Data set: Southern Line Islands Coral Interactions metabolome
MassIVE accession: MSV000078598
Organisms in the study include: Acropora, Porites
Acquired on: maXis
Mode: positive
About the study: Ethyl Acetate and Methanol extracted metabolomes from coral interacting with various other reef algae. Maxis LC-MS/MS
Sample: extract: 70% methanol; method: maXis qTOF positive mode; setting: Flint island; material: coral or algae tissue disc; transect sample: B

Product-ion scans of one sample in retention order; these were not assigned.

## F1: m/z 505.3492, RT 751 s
503.816 31
503.504 28
503.398 94
503.360 60
503.290 100
502.387 84
502.355 37
462.415 29
457.298 35
445.380 28
435.197 29
435.168 28
413.284 28
401.235 27
381.171 27
372.171 31
363.890 28
335.192 33
333.279 28
331.181 37
301.216 30
301.030 34
293.174 27
287.113 29
271.327 28
253.152 28
247.136 32
237.112 31
234.158 36
219.098 31
207.111 30
207.091 28
161.020 28
153.049 30
139.036 30
135.116 27

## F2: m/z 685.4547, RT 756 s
683.631 100
648.447 26
645.359 22
641.603 25
639.351 20
626.797 21
621.432 31
621.050 29
618.493 30
599.018 21
543.473 20
537.195 21
498.896 21
496.285 22
486.306 22
463.413 21
447.308 35
430.914 35
401.206 22
397.193 25
362.923 21
362.277 20
350.312 21
347.175 27
333.186 22
329.137 21
328.195 20
327.161 21
275.132 27
265.959 23
247.173 20
233.171 25
226.951 33
205.050 20
181.085 23
167.067 22

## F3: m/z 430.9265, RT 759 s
429.380 15
429.323 34
429.262 21
429.170 16
415.290 11
414.223 12
388.253 16
387.319 12
375.257 15
373.314 13
373.228 23
372.179 13
371.244 12
363.158 14
354.884 12
346.276 16
319.183 12
315.192 15
311.289 13
294.894 12
273.166 13
270.076 12
256.740 12
226.949 37
216.127 12
210.026 15
177.054 12
165.043 12
163.113 11
159.963 11
158.962 100
153.866 13
150.095 14
123.045 13
109.109 12
90.976 11

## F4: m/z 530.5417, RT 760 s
528.609 41
528.543 41
528.476 46
528.439 100
528.406 51
516.358 43
503.250 41
498.261 53
496.342 50
487.356 43
486.404 67
472.265 40
462.245 48
446.371 46
443.349 75
443.227 40
442.260 42
418.386 49
418.257 40
406.803 42
378.871 42
373.301 49
352.260 41
331.178 48
329.116 43
291.174 41
277.176 46
263.196 45
261.140 51
257.126 43
257.078 42
235.130 45
207.140 54
175.954 54

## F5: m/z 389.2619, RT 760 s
387.403 55
387.285 58
387.236 100
387.191 53
362.176 64
361.086 58
354.745 84
354.326 64
346.220 58
345.243 84
343.209 91
341.199 50
331.185 56
329.210 61
323.139 59
319.262 56
291.152 62
273.169 55
263.167 48
253.044 53
248.936 55
246.089 66
243.132 58
238.149 52
229.045 66
221.035 61
218.130 58
211.089 80
189.090 56
188.013 53
180.136 66
173.130 75
154.046 47
151.040 78
105.096 48
103.957 48

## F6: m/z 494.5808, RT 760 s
491.305 22
487.740 22
464.507 23
451.254 26
433.361 25
391.322 23
363.200 29
359.258 24
350.213 21
338.234 28
337.251 31
309.176 26
309.121 22
307.188 24
299.286 23
273.331 21
268.300 32
265.154 30
258.283 32
256.268 24
254.283 21
242.284 26
240.270 28
235.066 25
226.948 32
201.132 24
194.081 24
190.065 23
187.132 30
178.155 22
177.131 31
169.100 22
158.966 100
153.050 26
125.131 23
112.119 26

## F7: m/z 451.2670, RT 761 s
449.281 52
449.232 100
448.317 40
447.343 38
446.775 34
403.367 39
391.212 33
382.171 46
370.810 34
359.236 33
355.173 34
345.258 49
335.178 37
323.175 33
321.212 39
319.113 38
293.171 33
291.155 39
267.186 35
267.118 35
265.060 43
261.025 39
247.055 42
235.123 34
235.103 37
233.118 37
225.104 38
219.856 36
213.112 36
207.091 36
195.100 79
161.020 36
158.961 39
145.102 41
139.113 41
137.060 36

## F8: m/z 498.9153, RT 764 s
496.826 28
496.552 60
496.450 22
496.395 16
496.323 14
495.668 13
495.559 31
467.323 13
431.338 13
413.257 13
411.330 14
389.255 13
313.172 14
289.144 14
255.295 12
247.169 14
226.951 94
226.251 15
205.078 16
192.105 13
190.118 12
187.038 12
170.116 14
161.056 13
158.963 100
157.022 13
145.040 14
143.069 12
139.074 13
137.102 16
119.088 13
117.068 13
116.048 14
109.065 14
106.945 12
75.022 14

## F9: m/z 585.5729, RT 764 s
583.884 39
583.542 40
583.423 49
583.388 42
571.491 31
554.369 31
552.333 32
519.254 32
516.333 35
486.367 39
465.019 33
451.255 100
437.149 35
427.326 39
419.316 33
417.374 74
416.245 32
367.183 31
321.172 31
319.110 33
315.186 33
293.169 35
277.188 37
268.299 31
251.127 42
243.933 62
226.953 54
205.120 35
184.821 45
181.076 33
174.941 40
165.087 37
161.079 35
158.965 68
133.988 39
123.043 32

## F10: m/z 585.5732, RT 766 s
583.893 49
583.549 59
583.394 40
582.879 27
582.706 26
582.371 26
569.476 26
550.602 28
549.346 26
544.830 26
517.381 28
489.381 26
486.304 28
459.263 27
451.255 46
439.256 26
420.147 27
396.965 27
373.305 26
371.228 33
332.294 26
293.219 28
286.318 36
280.178 30
251.126 34
243.935 29
226.951 100
193.084 26
175.949 27
125.026 33
107.966 27
90.980 31

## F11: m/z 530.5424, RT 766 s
528.546 53
528.458 57
528.266 41
527.473 56
527.403 42
498.306 44
496.837 33
475.348 41
473.367 35
473.337 43
465.261 33
463.333 33
461.383 34
444.349 34
443.348 66
428.304 35
402.344 35
399.211 38
377.165 41
361.283 34
319.216 33
319.187 33
289.181 33
273.176 35
263.090 33
242.925 35
240.832 33
239.118 39
226.950 100
201.126 44
194.083 33
190.093 42
159.964 41
158.963 38
139.073 35
137.055 42

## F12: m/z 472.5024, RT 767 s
470.415 24
470.361 25
431.329 23
431.279 24
430.370 23
429.260 27
415.509 25
411.345 22
410.267 23
407.237 38
405.272 27
405.196 23
403.315 28
403.219 23
387.316 24
375.200 28
374.252 28
361.238 23
319.202 28
301.184 23
293.158 23
286.035 23
278.183 24
275.167 28
275.120 28
258.078 27
237.137 28
234.076 22
231.143 23
227.965 24
226.954 23
179.064 29
173.115 24
172.117 100
118.052 25
116.051 39

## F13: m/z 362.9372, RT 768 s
361.394 19
361.358 20
361.269 100
361.234 97
361.183 28
361.135 23
360.220 21
345.266 17
343.180 17
335.193 17
322.293 20
317.250 16
307.221 17
305.203 23
305.173 21
303.169 18
301.211 18
301.176 20
293.136 18
291.142 21
277.215 18
276.159 16
275.164 19
274.138 16
273.187 17
271.151 16
263.207 23
261.147 18
259.157 17
249.012 16
226.950 31
193.086 34
172.079 19
159.964 16
158.965 96
153.052 16

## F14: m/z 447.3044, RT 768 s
445.366 100
445.334 75
445.275 79
444.467 45
405.229 34
389.227 35
389.194 43
389.141 38
388.246 33
385.186 38
373.222 38
359.248 33
349.230 32
345.155 37
336.185 43
334.210 37
333.272 33
321.207 37
317.193 40
312.250 33
298.915 37
275.168 34
273.305 34
263.129 34
259.030 36
236.103 38
221.115 35
209.079 33
207.098 35
195.106 34
194.098 40
175.034 34
139.069 39
136.123 39
123.036 33
81.979 37

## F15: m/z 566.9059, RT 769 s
565.340 14
564.392 20
564.283 6
563.378 12
530.527 7
522.585 5
520.586 7
518.602 6
508.270 6
454.492 7
436.501 6
423.464 5
390.856 6
389.339 6
373.284 6
357.147 6
295.125 5
284.303 6
283.321 10
282.316 11
282.279 5
279.147 6
268.308 5
265.139 5
243.292 5
227.956 9
226.951 100
226.011 5
225.763 6
206.020 5
195.101 5
160.970 6
158.965 44
130.173 6
125.138 6
90.977 6

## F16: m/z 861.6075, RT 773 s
859.750 45
859.635 100
858.745 62
857.643 72
759.908 39
737.504 45
655.544 40
633.805 44
619.001 42
588.222 38
587.312 44
531.534 44
524.623 38
522.601 78
521.137 45
515.939 39
481.244 39
454.937 51
451.259 53
451.183 45
445.137 39
430.911 44
423.127 40
421.278 44
407.266 39
381.225 47
311.014 40
279.117 42
226.955 69
197.085 42
196.111 56
189.068 68
165.166 44
163.073 51
139.151 39
123.078 45

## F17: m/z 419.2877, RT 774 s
417.358 80
417.260 76
417.250 100
416.243 32
403.215 34
401.299 62
381.273 33
374.302 43
361.198 33
359.253 50
357.247 35
355.237 35
351.290 37
349.212 35
336.224 32
319.218 42
311.111 34
305.171 45
293.127 35
279.163 37
277.184 39
263.164 37
247.130 35
233.118 42
225.792 47
221.186 36
217.076 31
216.912 50
207.129 40
192.074 43
191.200 47
184.096 31
163.065 37
137.055 31
125.120 42
110.105 37

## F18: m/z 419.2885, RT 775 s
417.290 46
417.258 91
416.800 51
403.195 56
402.289 46
382.214 52
377.223 54
375.254 46
375.150 48
361.204 49
359.300 58
345.199 54
331.219 51
329.191 51
294.181 48
293.134 46
287.144 53
274.138 48
265.108 46
261.149 58
239.084 63
235.140 63
233.121 44
226.949 44
221.118 52
221.077 57
219.022 51
216.927 100
213.013 49
211.101 57
203.110 56
193.081 61
192.071 47
151.037 57
138.068 76
132.997 65

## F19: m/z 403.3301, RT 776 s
403.324 100
401.335 55
401.296 71
401.184 51
384.205 40
359.119 41
348.049 51
347.258 57
345.233 40
345.170 40
344.161 46
340.339 52
333.160 52
326.080 54
319.195 45
317.231 55
313.205 99
311.300 69
307.156 49
301.172 49
285.157 44
263.122 46
254.154 39
231.098 44
220.072 52
209.116 44
205.006 46
203.030 40
176.826 50
169.051 48
165.084 40
132.105 57
125.018 40
123.080 51
123.041 90
115.076 50

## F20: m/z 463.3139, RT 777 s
461.357 73
461.350 71
461.327 52
461.272 100
461.239 79
402.236 35
401.299 52
399.248 32
376.238 33
374.333 32
373.226 33
364.225 35
361.302 30
350.027 42
348.264 30
343.187 34
334.187 35
309.193 40
291.228 30
279.189 32
270.276 35
265.105 32
256.265 37
251.082 36
249.102 32
247.162 32
242.244 80
238.183 49
235.127 31
223.129 30
205.080 34
171.062 33
165.089 39
147.925 38
123.038 32
107.962 34

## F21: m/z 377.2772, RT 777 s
375.373 77
375.323 55
375.296 55
375.244 100
375.202 45
375.174 47
320.198 63
317.161 59
309.162 56
309.134 53
303.186 47
293.173 59
289.235 67
277.138 42
273.183 44
263.164 67
251.123 41
249.171 63
238.115 47
235.140 45
226.947 45
205.083 75
204.132 56
184.201 47
181.086 55
179.064 47
177.086 59
175.007 52
165.086 40
152.951 40
144.044 45
137.060 45
123.080 44
119.090 64
107.967 52
90.982 62

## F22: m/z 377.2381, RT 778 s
375.370 25
375.277 27
375.233 100
359.270 29
335.269 21
332.196 24
321.230 28
319.198 28
319.170 31
319.113 25
318.786 25
309.179 34
287.157 37
276.228 38
275.104 25
273.140 24
259.144 22
251.123 44
249.105 21
243.959 34
239.115 37
225.057 24
223.093 25
207.085 30
193.076 21
191.068 28
178.990 23
170.966 29
162.996 53
158.966 28
152.152 23
138.087 28
125.058 34
123.116 31
107.973 27
60.011 37

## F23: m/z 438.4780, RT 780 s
435.381 30
407.266 27
378.237 26
377.235 23
356.999 23
338.202 28
327.116 25
295.182 22
277.185 27
257.069 22
253.127 22
252.096 23
243.012 25
242.243 25
224.135 23
223.128 35
216.221 27
214.215 36
209.076 23
207.060 25
200.203 52
191.068 31
189.205 31
187.190 24
186.187 100
180.049 23
179.089 38
177.157 28
176.033 22
172.116 25
164.152 26
139.067 22
123.087 29
123.047 29
122.093 22
121.064 26

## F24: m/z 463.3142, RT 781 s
461.359 100
461.273 82
446.265 35
443.361 35
437.413 35
404.254 42
403.382 32
403.276 34
389.250 33
389.214 35
379.208 38
376.260 37
375.234 32
361.218 32
335.184 37
321.242 38
317.174 40
309.179 35
307.152 42
295.154 40
277.170 33
263.105 32
262.109 33
257.036 43
251.195 38
247.155 42
226.950 36
221.116 43
209.152 32
209.083 33
193.088 51
181.051 33
158.958 32
151.147 41
123.938 37
122.031 38

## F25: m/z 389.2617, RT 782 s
387.236 49
387.161 29
373.237 28
361.204 41
353.259 27
341.184 35
331.191 100
329.215 33
327.172 26
321.129 35
314.123 36
293.148 32
279.153 27
278.279 28
277.136 63
263.116 30
261.144 55
239.164 39
235.125 61
223.138 30
221.115 34
213.118 26
203.820 29
203.107 28
188.951 25
184.980 33
164.081 41
158.102 51
157.022 26
151.094 38
149.029 39
131.964 30
127.116 37
109.028 27
108.053 34
97.060 31

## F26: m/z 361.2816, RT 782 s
359.244 18
359.183 28
345.177 25
344.184 26
334.159 18
321.921 12
313.186 25
305.154 15
304.230 17
303.193 31
301.162 21
295.176 17
293.127 14
285.141 28
275.161 24
272.164 21
272.132 34
271.151 17
263.135 25
235.125 27
234.192 23
226.947 32
221.097 19
220.787 28
190.978 26
158.965 100
125.093 20
90.976 24

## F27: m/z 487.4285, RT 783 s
485.363 83
485.284 100
485.208 66
469.303 43
469.269 43
443.333 41
431.268 42
427.177 43
426.236 42
421.119 62
419.307 43
419.193 46
418.228 44
418.163 43
417.243 45
401.332 50
401.236 44
363.295 43
349.238 50
349.093 60
335.218 43
329.146 50
321.207 52
319.273 48
291.148 44
265.154 42
259.115 55
247.926 55
219.104 45
217.106 50
201.920 60
193.085 41
176.158 57
164.872 43
158.964 43
90.973 59

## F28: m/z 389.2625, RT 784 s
387.267 66
387.227 100
387.199 44
373.241 40
373.203 48
370.267 49
369.188 66
361.186 40
360.225 40
348.031 43
343.224 40
342.974 53
341.193 39
333.165 39
331.255 47
330.248 52
329.196 48
319.103 47
296.329 42
287.140 44
270.139 43
264.296 34
263.196 59
251.124 32
233.076 56
221.080 53
206.051 35
199.007 32
193.077 49
178.993 66
177.083 46
162.910 38
149.094 54
146.877 66
123.114 42
106.072 56

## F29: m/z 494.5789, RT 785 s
492.270 35
491.339 21
476.197 20
450.144 18
430.231 17
430.128 20
429.231 24
428.338 19
425.214 19
415.072 19
391.430 26
381.053 18
379.779 22
375.259 19
375.201 21
351.213 29
347.352 21
335.226 19
334.167 17
308.743 19
301.204 17
294.950 17
281.131 20
247.905 19
234.116 18
226.990 21
226.953 100
177.166 20
172.124 19
167.064 19
158.964 65
149.058 21
137.086 19
128.144 18
123.041 21
106.033 24

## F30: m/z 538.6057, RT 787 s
536.616 100
536.386 23
535.378 35
521.583 53
520.587 32
509.557 23
502.776 24
494.576 48
492.555 23
464.528 25
452.912 25
408.783 31
405.212 24
348.300 25
327.215 24
318.788 28
285.818 26
284.308 22
282.317 91
281.097 25
280.156 23
276.782 22
270.314 29
263.169 23
254.282 23
251.128 30
249.186 29
235.105 35
226.953 22
194.083 34
189.162 25
180.183 23
179.105 22
164.079 26
153.051 23
125.132 32
